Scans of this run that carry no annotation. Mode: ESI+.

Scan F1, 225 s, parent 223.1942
96.079,0.115; 101.950,0.286; 110.096,0.171; 112.114,0.130; 119.124,0.128; 133.137,0.119; 137.972,0.109; 138.066,0.132; 138.126,0.142; 141.141,0.171; 150.125,0.189; 153.028,0.121; 160.141,0.230; 160.988,0.107; 166.160,0.272; 167.000,0.123; 167.147,0.257; 191.163,0.128; 199.001,0.107; 200.173,0.123; 202.186,0.121; 207.189,0.123; 208.207,0.125; 209.204,0.169; 210.189,0.181; 214.187,0.115; 215.200,0.117; 216.203,0.307; 221.173,0.125; 223.191,1.000

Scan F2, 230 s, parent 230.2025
93.056,0.185; 111.044,0.176; 112.114,0.176; 117.099,0.247; 118.127,0.235; 119.124,0.256; 126.109,0.207; 140.108,0.170; 146.117,0.182; 146.134,0.191; 147.030,0.167; 157.015,0.173; 161.147,0.182; 165.138,0.207; 166.139,0.222; 180.179,0.207; 194.192,0.352; 195.182,0.176; 196.209,0.219; 199.181,0.170; 206.156,0.201; 208.205,0.281; 209.195,0.636; 210.195,0.528; 211.191,0.173; 214.186,0.191; 216.185,0.167; 217.198,0.182; 218.183,0.241; 221.197,0.361; 222.180,0.241; 222.205,0.290; 222.231,0.188; 223.193,0.429; 224.200,0.312; 230.202,1.000

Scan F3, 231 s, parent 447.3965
127.031,0.046; 127.092,0.052; 128.065,0.054; 129.110,0.050; 149.030,0.042; 159.107,0.045; 206.190,0.046; 208.210,0.040; 210.182,0.038; 212.199,0.079; 213.208,0.084; 214.007,0.045; 215.101,0.044; 222.184,0.082; 223.175,0.044; 236.199,0.054; 237.208,0.052; 238.211,0.048; 271.044,0.042; 295.151,0.040; 307.968,0.045; 309.895,0.038; 320.391,0.050; 326.005,0.037; 328.082,0.070; 337.239,0.047; 342.077,0.042; 349.095,0.042; 358.189,0.046; 359.381,0.055; 362.102,0.041; 391.227,0.039; 429.384,0.041; 431.403,0.044; 445.374,0.094; 447.393,1.000

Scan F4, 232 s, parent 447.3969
128.036,0.078; 179.909,0.055; 187.974,0.055; 208.178,0.059; 211.123,0.055; 212.206,0.095; 215.115,0.073; 219.047,0.078; 222.192,0.072; 222.944,0.065; 223.187,0.081; 224.197,0.072; 230.099,0.055; 236.042,0.074; 236.198,0.060; 236.896,0.069; 237.199,0.076; 238.215,0.061; 268.886,0.073; 277.089,0.052; 284.123,0.087; 287.981,0.069; 288.183,0.072; 289.069,0.052; 311.042,0.059; 313.208,0.069; 319.822,0.081; 327.261,0.066; 338.099,0.086; 383.250,0.070; 401.202,0.063; 407.224,0.106; 429.384,0.069; 430.390,0.064; 445.379,0.068; 447.395,1.000

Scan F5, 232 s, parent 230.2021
91.055,0.146; 96.080,0.384; 98.974,0.170; 117.939,0.166; 118.109,0.204; 122.096,0.144; 135.944,0.149; 145.132,0.166; 152.144,0.173; 160.141,0.163; 167.131,0.149; 167.149,0.304; 168.025,0.151; 174.153,0.166; 186.174,0.153; 194.198,0.144; 195.182,0.312; 196.174,0.319; 200.186,0.158; 208.191,0.216; 209.093,0.149; 209.194,0.261; 210.185,0.288; 212.235,0.153; 216.186,0.151; 217.119,0.156; 217.194,0.374; 219.162,0.166; 222.189,0.168; 223.191,0.434; 223.211,0.376; 224.201,0.405; 230.201,1.000

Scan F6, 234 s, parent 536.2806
117.076,0.085; 120.080,0.065; 121.062,0.070; 123.079,0.056; 127.034,0.057; 127.072,0.060; 141.047,0.164; 142.044,0.057; 149.137,0.064; 156.061,0.068; 158.052,0.060; 158.077,0.065; 158.932,0.069; 159.080,0.064; 165.064,0.061; 169.103,0.056; 172.121,0.058; 184.062,0.056; 186.041,0.059; 187.028,0.076; 189.135,0.080; 202.066,1.000; 203.063,0.116; 204.066,0.125; 215.139,0.064; 235.119,0.065; 249.065,0.074; 282.128,0.056; 300.150,0.066; 323.950,0.076; 374.087,0.062; 396.144,0.068; 448.394,0.084; 516.252,0.083; 518.273,0.170; 520.260,0.066

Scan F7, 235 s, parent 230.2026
96.083,0.135; 109.098,0.049; 110.095,0.091; 122.094,0.081; 131.122,0.057; 132.112,0.050; 139.172,0.049; 149.134,0.076; 151.009,0.057; 153.125,0.052; 155.126,0.049; 166.160,0.061; 167.148,0.097; 180.173,0.048; 187.160,0.051; 194.192,0.052; 195.182,0.097; 196.169,0.135; 202.173,0.049; 206.191,0.079; 208.205,0.217; 209.196,0.809; 210.186,0.234; 213.207,0.049; 216.182,0.061; 217.213,0.054; 221.198,0.078; 222.184,0.132; 223.191,0.302; 224.200,0.156; 230.201,1.000

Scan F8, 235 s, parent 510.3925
111.002,0.111; 138.064,0.095; 199.898,0.104; 222.192,0.083; 227.216,0.117; 231.115,0.120; 238.953,0.138; 252.940,0.090; 267.178,0.088; 268.889,0.108; 269.166,0.131; 273.898,0.120; 282.964,0.108; 315.095,0.113; 336.093,0.081; 347.914,0.079; 361.887,0.140; 395.296,0.077; 417.858,0.081; 423.254,0.086; 429.199,0.115; 429.240,0.086; 430.738,0.124; 433.195,0.088; 446.329,0.151; 446.749,0.083; 447.392,1.000; 448.398,0.551; 449.382,0.133; 449.411,0.083; 450.409,0.192; 456.383,0.074; 462.525,0.081; 471.216,0.077; 494.125,0.104; 494.377,0.099

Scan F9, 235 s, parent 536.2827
104.903,0.176; 120.075,0.167; 125.065,0.198; 127.032,0.176; 139.160,0.179; 141.047,0.167; 143.094,0.258; 149.054,0.170; 156.077,0.167; 173.130,0.195; 177.104,0.214; 185.036,0.154; 187.036,0.192; 200.123,0.164; 202.064,1.000; 204.064,0.160; 240.129,0.176; 241.114,0.217; 249.109,0.148; 293.161,0.192; 309.157,0.164; 364.211,0.151; 371.904,0.204; 375.031,0.160; 380.380,0.201; 421.038,0.217; 428.886,0.264; 433.087,0.220; 453.047,0.157; 475.429,0.186; 500.280,0.236; 514.973,0.164; 518.272,0.305; 519.271,0.242; 519.304,0.182; 520.284,0.182

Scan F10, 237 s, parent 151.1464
90.979,0.063; 91.056,0.052; 92.049,0.053; 98.100,0.093; 107.085,0.057; 109.100,0.068; 110.979,0.063; 112.112,0.117; 112.984,0.086; 113.117,0.063; 116.931,0.065; 120.078,0.067; 121.102,0.060; 122.026,0.078; 122.097,0.065; 124.110,0.081; 125.865,0.051; 128.020,0.057; 134.097,0.146; 134.945,0.073; 135.104,1.000; 135.156,0.043; 135.918,0.026; 136.108,0.074; 148.132,0.088

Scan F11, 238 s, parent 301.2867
98.096,0.120; 99.102,0.128; 113.013,0.126; 116.987,0.109; 139.005,0.096; 145.014,0.067; 149.098,0.161; 151.002,0.101; 156.176,0.086; 156.891,0.076; 157.013,0.122; 157.182,0.101; 160.993,0.136; 162.915,0.099; 166.948,0.105; 168.174,0.113; 181.061,0.115; 183.010,0.105; 189.058,0.134; 194.879,0.084; 194.943,0.088; 196.870,0.082; 204.149,0.105; 204.920,0.078; 216.914,0.115; 218.920,0.078; 224.113,0.063; 224.237,1.000; 225.242,0.113; 225.273,0.065; 226.239,0.115; 234.933,0.076; 235.159,0.107; 242.271,0.107; 243.046,0.099; 285.967,0.073

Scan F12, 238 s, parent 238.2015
98.112,0.162; 110.097,0.154; 131.119,0.127; 134.943,0.135; 145.132,0.137; 146.996,0.137; 147.080,0.125; 149.122,0.142; 155.037,0.145; 160.141,0.583; 168.955,0.130; 169.937,0.147; 175.036,0.123; 179.098,0.225; 181.061,0.125; 183.911,0.152; 194.191,0.125; 195.184,0.145; 196.168,0.177; 207.204,0.181; 208.202,0.167; 210.188,0.439; 211.187,0.167; 215.196,1.000; 215.240,0.181; 216.199,0.159; 220.210,0.186; 221.114,0.135; 221.190,0.181; 222.212,0.282; 224.211,0.167; 224.239,0.159; 228.207,0.140; 229.195,0.593; 230.201,0.321; 236.204,0.135

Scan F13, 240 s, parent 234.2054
96.080,0.028; 123.118,0.024; 126.091,0.030; 138.125,0.034; 182.153,0.024; 192.177,0.023; 194.190,0.044; 195.183,0.047; 196.169,0.037; 202.175,0.021; 206.191,0.032; 208.205,0.067; 209.196,1.000; 210.186,0.113; 211.189,0.048; 214.189,0.066; 214.214,0.022; 222.183,0.027; 223.193,0.472; 224.202,0.039; 225.203,0.060; 232.203,0.043

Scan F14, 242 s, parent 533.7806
100.024,0.074; 120.083,0.070; 130.066,0.091; 132.078,0.087; 159.092,0.155; 184.067,0.082; 188.069,0.070; 202.064,1.000; 202.101,0.079; 203.067,0.147; 205.097,0.078; 233.228,0.071; 240.196,0.078; 254.166,0.085; 273.213,0.067; 278.920,0.090; 281.055,0.094; 288.930,0.082; 302.149,0.556; 376.172,0.068; 383.709,0.122; 415.956,0.094; 417.749,0.084; 424.486,0.084; 425.196,0.068; 443.507,0.073; 448.508,0.082; 471.366,0.071; 472.300,0.087; 475.246,0.114; 484.794,0.099; 489.240,0.076; 489.486,0.090; 518.266,0.576; 519.268,0.213; 532.262,0.067

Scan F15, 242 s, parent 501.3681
120.079,0.048; 129.101,0.055; 135.093,0.041; 166.088,0.050; 166.126,0.037; 177.013,0.043; 188.913,0.044; 202.064,0.045; 209.962,0.029; 237.094,0.049; 300.008,0.058; 302.125,0.043; 323.033,0.037; 338.347,0.068; 351.188,0.050; 354.256,0.047; 355.861,0.021; 366.977,0.064; 367.873,0.030; 431.295,0.029; 437.030,0.029; 452.115,0.032; 458.540,0.030; 459.390,0.045; 467.189,0.026; 483.334,0.043; 484.358,0.052; 499.189,0.046; 499.251,0.024; 501.366,1.000

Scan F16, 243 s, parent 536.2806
117.071,0.110; 121.102,0.107; 123.041,0.107; 127.031,0.160; 128.040,0.107; 132.087,0.120; 137.063,0.126; 140.039,0.177; 141.047,0.313; 147.119,0.114; 156.062,0.120; 158.057,0.117; 159.091,0.169; 165.102,0.103; 176.120,0.108; 177.093,0.110; 181.098,0.179; 184.069,0.119; 185.037,0.244; 185.989,0.105; 189.072,0.110; 202.067,1.000; 203.069,0.148; 204.057,0.186; 205.100,0.108; 233.146,0.134; 243.142,0.103; 272.211,0.112; 302.146,0.172; 362.209,0.114; 389.265,0.103; 404.112,0.110; 412.986,0.103; 518.264,0.391; 519.272,0.269; 536.274,0.145

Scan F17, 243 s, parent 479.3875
112.074,0.049; 120.074,0.061; 141.051,0.055; 147.039,0.049; 173.082,0.055; 184.083,0.056; 184.151,0.049; 202.057,0.056; 215.135,0.043; 222.180,0.052; 229.091,0.067; 233.159,0.047; 238.211,0.052; 257.023,0.046; 261.103,0.046; 287.109,0.056; 303.884,0.051; 304.172,0.053; 334.078,0.059; 342.913,0.056; 376.037,0.058; 377.315,0.047; 415.351,0.045; 416.386,0.047; 425.353,0.047; 425.401,0.050; 431.349,0.043; 443.365,0.304; 444.341,0.081; 444.371,0.075; 461.371,0.537; 462.377,0.139; 463.380,0.071; 476.265,0.048; 477.409,0.201; 479.385,1.000

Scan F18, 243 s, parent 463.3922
120.077,0.093; 140.065,0.067; 166.124,0.095; 173.040,0.130; 188.071,0.072; 210.185,0.093; 220.206,0.068; 222.181,0.191; 223.193,0.107; 226.961,0.082; 236.198,0.128; 237.195,0.098; 237.238,0.075; 238.174,0.067; 265.135,0.093; 266.245,0.072; 267.122,0.072; 269.032,0.133; 282.920,0.093; 293.133,0.070; 310.894,0.086; 327.933,0.088; 343.886,0.086; 359.222,0.072; 366.409,0.086; 429.243,0.082; 443.383,0.089; 444.412,0.067; 445.377,0.144; 446.385,0.081; 454.093,0.070; 457.543,0.067; 461.271,0.070; 461.407,1.000; 461.891,0.072; 463.387,0.788

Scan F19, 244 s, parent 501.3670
112.114,0.142; 127.036,0.133; 154.076,0.177; 185.081,0.133; 189.039,0.159; 194.079,0.109; 239.161,0.139; 247.064,0.147; 253.075,0.115; 261.087,0.142; 275.250,0.118; 281.997,0.150; 299.147,0.103; 299.195,0.121; 299.894,0.212; 301.216,0.127; 341.881,0.121; 342.065,0.124; 344.976,0.133; 350.889,0.097; 360.199,0.130; 362.094,0.127; 365.137,0.127; 377.118,0.180; 386.822,0.112; 389.948,0.124; 391.904,0.174; 400.169,0.127; 415.120,0.109; 425.894,0.094; 426.148,0.109; 432.312,0.162; 461.407,0.195; 463.411,0.168; 483.356,0.180; 501.368,1.000

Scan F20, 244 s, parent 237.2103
117.037,0.118; 124.114,0.103; 130.902,0.095; 139.112,0.098; 152.141,0.077; 154.086,0.097; 159.032,0.100; 159.157,0.091; 160.138,0.097; 165.097,0.110; 166.135,0.107; 167.151,0.103; 170.960,0.083; 173.153,0.104; 180.152,0.103; 180.176,0.095; 194.190,0.388; 194.248,0.097; 196.171,0.075; 202.187,0.118; 208.188,1.000; 210.187,0.177; 211.198,0.092; 216.202,0.110; 217.204,0.083; 222.188,0.186; 224.202,0.130; 225.201,0.107; 229.192,0.091; 230.201,0.167; 231.196,0.095; 233.064,0.080; 234.226,0.078; 235.229,0.109; 237.210,0.270

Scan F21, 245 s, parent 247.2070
107.084,0.077; 112.072,0.094; 118.951,0.097; 131.119,0.086; 135.049,0.091; 137.944,0.091; 143.001,0.095; 152.077,0.082; 152.111,0.103; 155.972,0.086; 166.948,0.109; 173.150,0.077; 174.125,0.086; 176.987,0.095; 178.159,0.089; 180.161,0.075; 187.030,0.097; 188.918,0.074; 194.191,0.242; 195.196,0.132; 201.194,0.197; 202.067,0.078; 207.177,0.080; 208.206,0.563; 209.213,0.148; 215.196,1.000; 216.198,0.100; 222.189,0.132; 229.049,0.091; 229.190,0.245; 236.202,0.085; 237.208,0.085; 237.216,0.120; 237.228,0.238; 238.202,0.109; 245.203,0.117

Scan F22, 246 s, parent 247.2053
91.055,0.192; 125.087,0.183; 126.105,0.192; 127.092,0.225; 130.998,0.130; 135.114,0.149; 136.004,0.177; 149.078,0.231; 152.099,0.155; 160.135,0.183; 162.986,0.135; 166.874,0.130; 166.943,0.169; 179.064,0.203; 180.165,0.200; 184.951,0.197; 185.030,0.177; 190.176,0.169; 194.189,0.735; 195.201,0.146; 200.097,0.217; 201.169,0.175; 201.208,0.152; 203.107,0.163; 206.190,0.132; 208.209,0.310; 209.206,0.175; 215.195,1.000; 215.225,0.208; 216.202,0.169; 221.084,0.166; 223.210,0.192; 225.189,0.175; 229.195,0.355; 236.216,0.152; 238.198,0.192

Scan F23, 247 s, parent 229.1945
96.075,0.907; 98.096,0.533; 109.106,0.636; 110.099,0.925; 118.941,0.589; 129.968,0.617; 154.141,0.551; 161.018,0.691; 165.934,0.748; 167.144,0.551; 180.174,1.000; 194.197,0.617; 206.191,0.766; 209.198,0.766; 210.185,0.832; 212.194,0.935; 216.185,0.962; 217.213,0.542; 220.165,0.561; 220.208,0.804; 222.206,0.944; 224.200,0.878; 225.205,0.804; 225.237,0.570; 229.196,0.673

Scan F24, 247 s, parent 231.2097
93.073,0.037; 119.091,0.038; 131.121,0.038; 138.136,0.042; 141.028,0.037; 141.961,0.046; 152.121,0.039; 161.147,0.039; 167.154,0.078; 178.941,0.041; 186.924,0.044; 194.190,0.044; 195.173,0.050; 196.174,0.077; 206.189,0.067; 208.202,0.091; 209.197,0.403; 210.189,0.057; 211.192,0.038; 217.194,0.039; 220.201,0.057; 221.212,0.044; 222.186,0.060; 222.197,0.042; 222.205,0.063; 223.192,0.094; 224.201,0.153; 225.203,0.045; 231.209,1.000

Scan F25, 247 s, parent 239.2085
98.100,0.093; 100.075,0.077; 107.964,0.076; 109.121,0.085; 118.107,0.076; 166.930,0.084; 173.145,0.120; 174.155,0.078; 175.060,0.076; 180.178,0.088; 182.957,0.075; 190.050,0.089; 194.191,0.268; 201.996,0.080; 202.187,0.162; 203.175,0.085; 208.188,0.452; 209.200,0.076; 210.185,0.149; 212.197,0.082; 215.197,0.082; 216.204,1.000; 217.210,0.085; 222.190,0.105; 222.222,0.196; 223.193,0.156; 223.235,0.115; 224.196,0.085; 230.200,0.556; 231.198,0.081; 232.939,0.080; 234.219,0.123; 236.240,0.095; 237.207,0.297

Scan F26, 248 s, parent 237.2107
118.016,0.117; 138.128,0.139; 145.134,0.107; 152.148,0.098; 160.140,0.135; 165.028,0.117; 168.141,0.129; 184.986,0.111; 189.170,0.109; 192.188,0.119; 193.179,0.100; 194.188,0.195; 196.170,0.123; 202.189,0.250; 206.199,0.119; 207.203,0.109; 208.198,0.123; 210.185,0.299; 210.228,0.125; 214.188,0.125; 216.204,1.000; 217.198,0.105; 220.147,0.137; 220.213,0.117; 221.210,0.111; 222.187,0.221; 222.221,0.211; 226.186,0.107; 229.195,0.109; 230.201,0.631; 234.222,0.209; 237.210,0.572

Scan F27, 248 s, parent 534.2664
107.971,0.197; 114.025,0.176; 115.021,0.158; 127.032,0.422; 127.076,0.176; 127.107,0.164; 128.040,0.331; 133.077,0.164; 156.063,0.199; 188.129,0.179; 201.057,0.199; 202.065,1.000; 203.068,0.199; 213.106,0.158; 215.138,0.176; 219.153,0.197; 220.930,0.155; 259.104,0.176; 279.223,0.182; 290.096,0.264; 291.111,0.226; 308.163,0.164; 315.193,0.276; 316.198,0.325; 343.175,0.167; 344.197,0.208; 368.395,0.164; 374.171,0.161; 411.741,0.188; 443.234,0.194; 516.260,0.554; 517.250,0.372; 522.242,0.197; 522.701,0.161; 532.745,0.176; 534.263,0.238

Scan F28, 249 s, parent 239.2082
110.110,0.214; 116.931,0.210; 128.990,0.207; 134.943,0.176; 136.110,0.179; 140.110,0.228; 149.129,0.162; 151.097,0.179; 154.952,0.176; 157.120,0.193; 160.145,0.238; 163.024,0.214; 165.012,0.183; 166.147,0.183; 173.048,0.183; 174.160,0.462; 175.151,0.200; 180.167,0.176; 181.911,0.186; 187.163,0.245; 189.937,0.169; 194.192,0.297; 195.187,0.283; 196.223,0.179; 202.186,0.514; 207.203,0.200; 208.190,0.372; 216.204,1.000; 224.190,0.200; 228.209,0.186; 230.202,0.662; 231.211,0.186; 232.201,0.179; 235.210,0.224; 237.207,0.658; 239.210,0.455

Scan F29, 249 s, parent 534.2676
127.032,0.686; 128.037,0.168; 132.094,0.120; 136.127,0.127; 137.062,0.130; 141.048,0.127; 156.064,0.242; 168.076,0.156; 177.127,0.201; 185.035,0.110; 201.060,0.252; 202.066,1.000; 203.132,0.122; 204.058,0.115; 214.097,0.125; 219.105,0.130; 224.154,0.139; 250.158,0.134; 266.963,0.130; 291.108,0.185; 299.095,0.113; 301.174,0.153; 315.192,0.307; 362.196,0.120; 369.397,0.161; 376.307,0.115; 384.333,0.110; 396.190,0.139; 427.192,0.110; 468.178,0.120; 482.277,0.177; 485.250,0.122; 516.247,0.197; 518.272,0.151; 521.277,0.117; 534.265,0.336

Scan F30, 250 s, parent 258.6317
95.049,0.400; 102.020,0.516; 103.947,0.408; 109.067,0.300; 119.047,0.338; 121.060,0.308; 127.032,1.000; 128.054,0.269; 134.103,0.392; 139.007,0.254; 139.035,0.508; 145.067,0.315; 154.131,0.146; 155.044,0.354; 155.088,0.408; 156.049,0.323; 161.091,0.377; 163.108,0.177; 167.087,0.323; 171.119,0.315; 175.073,0.431; 185.041,0.438; 187.036,0.400; 195.095,0.277; 197.133,0.354; 199.043,0.400; 199.108,0.392; 201.016,0.192; 202.062,0.892; 215.924,0.477; 219.059,0.331; 236.941,0.285; 237.950,0.461; 240.795,0.192; 251.899,0.346; 256.305,0.362

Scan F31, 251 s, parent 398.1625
103.054,0.198; 107.087,0.228; 110.098,0.207; 119.087,0.237; 121.100,0.210; 130.996,0.162; 133.099,0.204; 133.123,0.198; 139.040,0.210; 145.109,0.168; 159.115,0.293; 184.138,0.183; 187.151,0.189; 188.924,0.177; 204.176,0.383; 205.180,0.156; 206.942,0.162; 220.960,0.192; 222.896,0.168; 249.127,0.156; 267.110,0.153; 269.133,0.171; 273.931,0.168; 274.828,0.171; 277.072,0.168; 278.212,0.192; 290.139,0.186; 303.008,0.171; 310.123,0.150; 311.063,0.177; 318.203,1.000; 319.211,0.245; 327.235,0.192; 347.068,0.198; 372.173,0.159; 378.294,0.150

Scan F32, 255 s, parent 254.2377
92.075,0.130; 95.082,0.112; 98.059,0.114; 98.099,0.208; 101.948,0.128; 109.048,0.110; 113.083,0.104; 114.042,0.122; 114.091,0.092; 119.084,0.114; 120.990,0.122; 127.100,1.000; 128.146,0.136; 136.913,0.108; 140.919,0.112; 142.157,0.120; 159.117,0.108; 160.917,0.094; 168.174,0.090; 169.019,0.100; 169.172,0.110; 182.192,0.102; 183.153,0.218; 184.151,0.096; 191.042,0.090; 196.173,0.096; 197.169,0.269; 203.095,0.094; 210.955,0.128; 213.161,0.096; 222.201,0.116; 224.199,0.260; 235.944,0.090; 238.255,0.503; 239.256,0.130; 246.196,0.146

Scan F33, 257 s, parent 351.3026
86.116,0.136; 91.058,0.146; 96.086,0.149; 105.068,0.146; 116.014,0.134; 122.096,0.111; 124.110,0.126; 125.117,0.146; 126.133,0.126; 127.036,0.136; 133.098,0.126; 135.112,0.116; 163.116,0.111; 164.019,0.139; 180.882,0.131; 181.981,0.119; 182.123,0.139; 188.921,0.141; 189.162,0.141; 206.039,0.139; 206.190,0.151; 207.017,0.116; 217.002,0.124; 223.196,0.153; 224.197,0.144; 232.211,0.109; 249.174,0.121; 267.090,0.109; 274.253,1.000; 274.283,0.119; 278.954,0.136; 293.150,0.121; 311.179,0.109; 334.286,0.144; 335.271,0.129; 349.180,0.156

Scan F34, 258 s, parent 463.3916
194.189,0.020; 202.070,0.013; 206.192,0.011; 208.171,0.011; 208.205,0.012; 212.197,0.021; 214.949,0.011; 224.205,0.013; 237.140,0.012; 238.185,0.012; 238.223,0.011; 254.166,0.012; 254.214,0.012; 265.817,0.011; 281.125,0.011; 287.228,0.012; 306.106,0.013; 317.292,0.012; 330.924,0.014; 339.215,0.012; 354.043,0.015; 374.869,0.012; 386.189,0.013; 403.269,0.011; 420.327,0.015; 426.909,0.012; 427.363,0.045; 428.366,0.022; 429.376,0.012; 434.401,0.011; 441.138,0.013; 445.379,0.427; 446.381,0.090; 447.387,0.021; 461.406,0.042; 463.390,1.000

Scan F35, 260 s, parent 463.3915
138.089,0.080; 147.080,0.084; 199.147,0.097; 205.080,0.087; 206.187,0.108; 210.955,0.071; 215.121,0.091; 222.189,0.089; 237.205,0.086; 248.901,0.069; 255.834,0.067; 307.895,0.099; 325.143,0.110; 325.922,0.091; 335.003,0.074; 343.905,0.073; 358.920,0.074; 376.246,0.073; 382.697,0.102; 388.896,0.074; 393.202,0.065; 399.187,0.063; 400.365,0.091; 402.143,0.071; 411.855,0.086; 421.200,0.076; 422.263,0.113; 426.926,0.089; 427.205,0.095; 444.384,0.086; 445.379,0.294; 445.433,0.110; 446.383,0.227; 452.886,0.121; 461.405,0.385; 463.388,1.000

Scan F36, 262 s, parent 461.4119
127.034,0.111; 133.098,0.106; 141.054,0.121; 157.021,0.104; 194.152,0.100; 201.093,0.098; 205.916,0.083; 210.084,0.081; 222.182,0.090; 224.202,0.186; 229.113,0.096; 232.961,0.073; 235.147,0.117; 236.201,0.200; 247.916,0.090; 252.228,0.094; 256.908,0.117; 263.115,0.119; 276.758,0.090; 301.030,0.081; 302.970,0.086; 325.118,0.125; 345.194,0.131; 356.403,0.142; 372.104,0.111; 389.250,0.083; 396.302,0.104; 399.179,0.123; 399.466,0.102; 415.174,0.113; 419.369,0.077; 443.393,0.131; 445.375,0.211; 446.359,0.079; 459.236,0.092; 461.410,1.000

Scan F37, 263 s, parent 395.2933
96.061,0.167; 100.111,0.353; 101.110,0.145; 107.087,0.148; 119.084,0.139; 121.102,0.158; 123.114,0.145; 125.116,0.137; 128.071,0.404; 129.101,0.178; 130.085,1.000; 131.087,0.134; 133.103,0.309; 153.073,0.153; 161.137,0.156; 189.165,0.180; 206.195,0.530; 207.186,0.137; 208.217,0.169; 222.139,0.139; 230.033,0.229; 235.135,0.139; 235.944,0.194; 238.086,0.164; 265.162,0.167; 272.235,0.158; 274.258,0.150; 290.249,0.224; 318.239,0.188; 335.267,0.705; 336.269,0.139; 348.107,0.156; 350.267,0.199; 365.196,0.167; 380.136,0.139; 393.220,0.380

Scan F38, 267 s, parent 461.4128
124.072,0.083; 127.031,0.053; 157.043,0.085; 158.967,0.051; 175.147,0.062; 196.167,0.053; 212.209,0.071; 220.930,0.085; 222.187,0.087; 223.202,0.069; 235.134,0.069; 238.116,0.083; 238.217,0.073; 239.158,0.087; 251.230,0.078; 263.124,0.065; 276.136,0.071; 301.859,0.079; 301.886,0.061; 308.908,0.058; 309.871,0.079; 313.211,0.072; 332.875,0.065; 342.059,0.101; 343.208,0.086; 349.891,0.057; 377.091,0.062; 379.177,0.064; 387.167,0.057; 391.274,0.061; 409.793,0.058; 443.402,0.118; 444.383,0.050; 454.832,0.075; 459.400,0.057; 461.411,1.000

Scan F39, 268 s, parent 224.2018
99.970,0.101; 101.949,0.175; 115.980,0.119; 116.931,0.133; 116.968,0.173; 125.988,0.121; 126.973,0.131; 131.083,0.086; 140.957,0.074; 143.974,0.114; 144.002,0.161; 149.022,0.156; 156.092,0.072; 158.969,0.138; 160.988,0.323; 161.918,0.126; 162.918,0.128; 162.938,0.121; 163.029,0.104; 166.941,0.067; 175.988,0.131; 179.112,0.119; 198.962,0.119; 206.937,0.141; 207.054,0.148; 210.190,0.168; 215.197,0.136; 222.177,0.086; 224.200,1.000

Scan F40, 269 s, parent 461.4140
103.054,0.122; 103.068,0.052; 125.027,0.155; 125.080,0.112; 164.106,0.130; 195.134,0.070; 213.001,0.130; 213.079,0.137; 214.922,0.060; 234.098,0.083; 236.207,0.195; 238.214,0.110; 248.973,0.040; 254.245,0.152; 257.936,0.107; 261.100,0.150; 265.061,0.145; 269.179,0.050; 272.175,0.090; 274.903,0.132; 275.131,0.160; 279.130,0.052; 282.913,0.090; 316.913,0.145; 328.947,0.095; 342.905,0.122; 345.864,0.117; 357.229,0.125; 359.188,0.135; 367.133,0.080; 394.086,0.185; 401.201,0.073; 407.898,0.070; 443.381,0.100; 459.396,0.155; 461.411,1.000

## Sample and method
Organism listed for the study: Scleractinia
Instrument: maXis
Preparation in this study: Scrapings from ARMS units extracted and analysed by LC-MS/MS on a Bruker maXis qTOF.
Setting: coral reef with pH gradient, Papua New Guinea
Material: ARMS unit scrapings
Method: maXis qTOF LC-MS
Study: Papua New Guinea pH gradient ARMS
